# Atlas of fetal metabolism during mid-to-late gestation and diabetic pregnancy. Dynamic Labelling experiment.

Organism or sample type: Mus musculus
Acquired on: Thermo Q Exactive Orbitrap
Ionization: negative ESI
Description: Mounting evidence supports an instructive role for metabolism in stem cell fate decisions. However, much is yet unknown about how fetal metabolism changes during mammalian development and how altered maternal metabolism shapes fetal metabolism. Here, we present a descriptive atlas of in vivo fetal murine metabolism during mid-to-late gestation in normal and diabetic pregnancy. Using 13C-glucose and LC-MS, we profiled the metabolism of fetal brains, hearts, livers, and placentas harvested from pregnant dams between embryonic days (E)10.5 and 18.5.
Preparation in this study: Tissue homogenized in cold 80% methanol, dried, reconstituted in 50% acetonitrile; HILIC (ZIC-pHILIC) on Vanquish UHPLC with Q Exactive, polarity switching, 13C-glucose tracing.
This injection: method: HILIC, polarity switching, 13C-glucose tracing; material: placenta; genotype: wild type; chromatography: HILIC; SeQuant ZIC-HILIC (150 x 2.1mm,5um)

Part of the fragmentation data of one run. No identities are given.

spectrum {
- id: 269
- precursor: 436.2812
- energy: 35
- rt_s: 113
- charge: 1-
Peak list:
78.957:100
96.968:3
100.002:3
122.000:4
124.999:3
140.010:63
152.994:57
153.998:10
179.010:3
196.037:82
237.222:3
239.212:2
239.237:66
255.232:19
256.235:47
375.230:9
436.281:37
}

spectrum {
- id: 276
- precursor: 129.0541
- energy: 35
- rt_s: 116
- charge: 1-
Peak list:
54.028:2
58.992:19
65.956:3
68.994:15
85.028:5
87.090:3
97.884:4
101.059:5
129.054:100
}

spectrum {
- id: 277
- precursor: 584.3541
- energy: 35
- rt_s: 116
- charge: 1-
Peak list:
78.957:39
96.968:6
110.984:3
111.955:6
124.999:27
136.999:4
152.994:64
163.015:5
167.010:2
171.005:3
179.010:4
180.018:11
238.084:4
283.263:100
437.265:7
447.288:2
463.281:5
492.308:4
}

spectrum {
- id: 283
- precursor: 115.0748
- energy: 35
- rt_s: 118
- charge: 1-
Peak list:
71.013:2
71.049:2
115.075:100
}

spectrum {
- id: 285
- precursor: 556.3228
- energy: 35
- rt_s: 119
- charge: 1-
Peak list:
78.957:35
96.968:5
110.983:3
111.955:6
124.999:24
136.999:2
151.015:3
152.994:63
163.015:5
179.010:4
180.018:12
238.084:3
255.232:100
363.229:2
409.235:7
419.255:2
435.249:4
464.277:3
}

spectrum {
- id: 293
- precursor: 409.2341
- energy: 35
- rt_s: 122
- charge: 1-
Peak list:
78.957:32
96.968:3
152.994:100
171.005:2
255.232:3
}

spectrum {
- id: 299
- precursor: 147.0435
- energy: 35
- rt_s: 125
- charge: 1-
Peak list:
61.987:100
72.991:21
87.007:60
126.030:21
129.018:22
}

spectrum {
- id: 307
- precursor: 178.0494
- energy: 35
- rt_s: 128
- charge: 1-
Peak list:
59.967:55
70.986:60
72.991:67
75.007:81
87.007:100
108.933:70
117.892:62
}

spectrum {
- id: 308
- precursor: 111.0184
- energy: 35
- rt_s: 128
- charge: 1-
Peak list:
79.940:29
83.049:33
111.018:100
}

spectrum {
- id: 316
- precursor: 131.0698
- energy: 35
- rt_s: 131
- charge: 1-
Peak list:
64.973:3
65.013:5
68.994:6
72.992:9
91.028:6
115.919:100
}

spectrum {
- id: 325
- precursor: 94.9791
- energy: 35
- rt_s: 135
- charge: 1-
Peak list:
76.968:100
94.979:76
}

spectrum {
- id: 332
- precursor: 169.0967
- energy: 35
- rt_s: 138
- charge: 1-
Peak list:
71.012:5
81.952:2
95.099:2
112.026:2
125.095:4
136.898:2
140.071:4
169.097:100
}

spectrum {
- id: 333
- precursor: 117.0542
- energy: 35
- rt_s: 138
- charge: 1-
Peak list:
51.041:1
59.012:9
60.992:2
71.049:51
73.028:23
99.924:10
115.039:1
117.054:100
}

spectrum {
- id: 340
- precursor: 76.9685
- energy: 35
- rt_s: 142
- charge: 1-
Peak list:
59.966:1
76.969:100
}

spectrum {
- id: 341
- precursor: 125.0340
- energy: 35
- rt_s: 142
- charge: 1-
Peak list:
69.033:8
79.956:9
92.121:7
96.959:100
97.028:13
125.034:71
}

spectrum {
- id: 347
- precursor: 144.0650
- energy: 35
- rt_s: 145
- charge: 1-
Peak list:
71.049:75
105.044:100
119.024:82
133.043:65
}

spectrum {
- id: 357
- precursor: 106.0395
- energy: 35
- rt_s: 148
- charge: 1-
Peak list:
64.018:9
64.625:2
65.013:14
80.754:2
97.247:2
106.039:100
}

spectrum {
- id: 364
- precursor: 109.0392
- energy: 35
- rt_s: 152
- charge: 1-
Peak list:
52.179:100
67.526:88
69.584:96
}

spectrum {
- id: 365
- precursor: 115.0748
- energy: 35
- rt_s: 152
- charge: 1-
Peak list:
71.012:23
71.049:17
73.039:5
115.075:100
}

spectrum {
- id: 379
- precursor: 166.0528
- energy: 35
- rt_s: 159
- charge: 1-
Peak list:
79.956:35
80.964:3
166.053:100
}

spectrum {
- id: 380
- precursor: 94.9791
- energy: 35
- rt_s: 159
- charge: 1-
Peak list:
76.969:100
94.979:79
}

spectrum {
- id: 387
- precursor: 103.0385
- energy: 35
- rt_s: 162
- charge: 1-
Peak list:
57.033:31
57.058:1
59.012:6
85.028:3
101.023:2
103.038:100
}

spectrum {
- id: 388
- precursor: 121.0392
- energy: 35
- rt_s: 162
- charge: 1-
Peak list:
60.010:8
79.956:42
82.869:8
93.033:30
94.992:10
102.024:10
121.039:100
}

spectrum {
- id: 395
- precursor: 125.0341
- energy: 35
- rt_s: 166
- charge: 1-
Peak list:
61.004:2
125.034:100
}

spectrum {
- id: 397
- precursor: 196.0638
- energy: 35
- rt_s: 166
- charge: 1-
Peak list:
79.956:24
80.082:16
82.928:16
196.063:100
}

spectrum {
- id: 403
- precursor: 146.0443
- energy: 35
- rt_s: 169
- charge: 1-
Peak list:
58.028:17
74.023:19
84.044:19
102.055:68
105.044:15
124.007:14
146.044:100
}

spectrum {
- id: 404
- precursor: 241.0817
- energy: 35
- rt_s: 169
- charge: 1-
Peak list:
84.018:86
112.847:95
218.989:100
}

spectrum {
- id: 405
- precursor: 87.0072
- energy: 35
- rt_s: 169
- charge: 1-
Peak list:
55.984:8
75.928:9
87.007:100
}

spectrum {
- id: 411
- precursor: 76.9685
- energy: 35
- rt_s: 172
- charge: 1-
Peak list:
59.966:1
76.968:100
}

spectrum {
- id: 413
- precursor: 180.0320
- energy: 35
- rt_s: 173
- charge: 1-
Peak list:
53.064:22
67.036:22
67.929:22
68.061:22
72.992:46
74.995:46
135.044:100
163.038:74
}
